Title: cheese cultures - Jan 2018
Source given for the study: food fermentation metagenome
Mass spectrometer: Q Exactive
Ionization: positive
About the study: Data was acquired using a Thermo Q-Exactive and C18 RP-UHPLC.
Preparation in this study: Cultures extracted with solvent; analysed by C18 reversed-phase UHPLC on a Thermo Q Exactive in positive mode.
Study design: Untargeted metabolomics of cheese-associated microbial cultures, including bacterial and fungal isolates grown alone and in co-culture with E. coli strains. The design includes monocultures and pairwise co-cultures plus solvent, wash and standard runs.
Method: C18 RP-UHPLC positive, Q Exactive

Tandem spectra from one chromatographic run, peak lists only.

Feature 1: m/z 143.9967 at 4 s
      No.       M/Z     Abund
        1   56.9652       249
        2   78.9971       271
        3   79.0180       531
        4   84.9597     10000
        5   88.0231       236
        6   97.0075      1223
        7  102.0128       345
        8  102.9701      1971
        9  104.0084       218
       10  120.0235      3762
       11  120.9807       858
       12  121.9661       595
       13  122.0191      6943
       14  143.9965       192

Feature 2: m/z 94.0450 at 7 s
      No.       M/Z     Abund
        1   53.0390       404
        2   56.9650       387
        3   60.0218       218
        4   64.9550       301
        5   71.0293     10000
        6   72.0280       515
        7   79.0306       186
        8   80.0344      2986

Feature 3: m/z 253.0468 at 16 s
      No.       M/Z     Abund
        1   64.0788      1002
        2   90.9768      5594
        3  130.9135      1226
        4  153.0951      1180
        5  180.9361      1440
        6  187.8297      1114
        7  188.9079      1211
        8  225.0163      6513
        9  225.9995      5103
       10  244.0090      1679
       11  253.0468     10000

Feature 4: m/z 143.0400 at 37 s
      No.       M/Z     Abund
        1   56.9652       322
        2   70.0129       410
        3   72.9373       362
        4   78.9970       410
        5   79.0180      2515
        6   84.9597      8813
        7   88.0231      1453
        8   97.0075      1954
        9  102.0130       648
       10  102.9702      1730
       11  113.9633       237
       12  120.0235     10000
       13  120.9807       593
       14  143.0394       324

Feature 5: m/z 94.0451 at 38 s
      No.       M/Z     Abund
        1   56.9652       511
        2   62.0241       497
        3   64.9551       166
        4   67.0546       101
        5   71.0293     10000
        6   72.0282       287
        7   77.0083       154
        8   80.0345      2847
        9   82.0136       143
       10   83.0378       150
       11   89.9563       101

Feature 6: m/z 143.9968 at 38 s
      No.       M/Z     Abund
        1   56.9652       708
        2   70.0128       671
        3   78.9971       259
        4   79.0180      3826
        5   84.9597     10000
        6   88.0231      1942
        7   97.0075      1215
        8  102.0130       241
        9  102.9702      1924
       10  104.0085       202
       11  120.0235      3774
       12  120.9807       764
       13  121.9660       496
       14  122.0191      6401

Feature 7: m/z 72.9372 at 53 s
      No.       M/Z     Abund
        1   53.0391       187
        2   55.0547      8130
        3   55.9348      1779
        4   56.0499       181
        5   56.0580       208
        6   57.0577      1791
        7   59.5216       171
        8   60.9578        97
        9   61.0108       182
       10   72.9373     10000

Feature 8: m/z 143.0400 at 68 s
      No.       M/Z     Abund
        1   56.9652       278
        2   72.9374       458
        3   78.9970       401
        4   79.0180      1455
        5   84.9597     10000
        6   88.0231       793
        7   90.9477       303
        8   97.0075      1799
        9  102.0129       821
       10  102.9701      1935
       11  113.9636       445
       12  120.0235      9517
       13  120.9807       728
       14  143.0393       247

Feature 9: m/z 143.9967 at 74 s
      No.       M/Z     Abund
        1   56.9652       398
        2   78.9969       217
        3   79.0179      1192
        4   84.9597     10000
        5   88.0231       768
        6   97.0075      1165
        7  102.0129       256
        8  102.9701      1942
        9  120.0235      3650
       10  120.9807       737
       11  121.0271       155
       12  121.9660       585
       13  122.0191      6719
       14  125.9863       157

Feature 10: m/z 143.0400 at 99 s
      No.       M/Z     Abund
        1   70.0129       280
        2   72.9373       637
        3   78.9971       498
        4   79.0180      1272
        5   84.9597     10000
        6   88.0231       840
        7   90.9475       314
        8   97.0075      1931
        9  102.0128       695
       10  102.9701      1840
       11  113.9636       491
       12  120.0235      9897
       13  120.9806       648
       14  143.0394       305

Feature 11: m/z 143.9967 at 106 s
      No.       M/Z     Abund
        1   56.9652       374
        2   70.0127       221
        3   78.9971       222
        4   79.0180      1595
        5   84.9597     10000
        6   88.0231       944
        7   97.0075      1013
        8  102.0128       222
        9  102.9701      2008
       10  120.0235      3042
       11  120.9807       687
       12  121.9660       607
       13  122.0191      6528
       14  143.9964       193

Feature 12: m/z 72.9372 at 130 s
      No.       M/Z     Abund
        1   53.0390       151
        2   55.0185       102
        3   55.0547      9219
        4   55.9348      1252
        5   56.0499       189
        6   56.0579       500
        7   57.0578      1892
        8   58.0609        97
        9   60.9581       105
       10   61.0107       266
       11   62.9901       255
       12   72.9373     10000
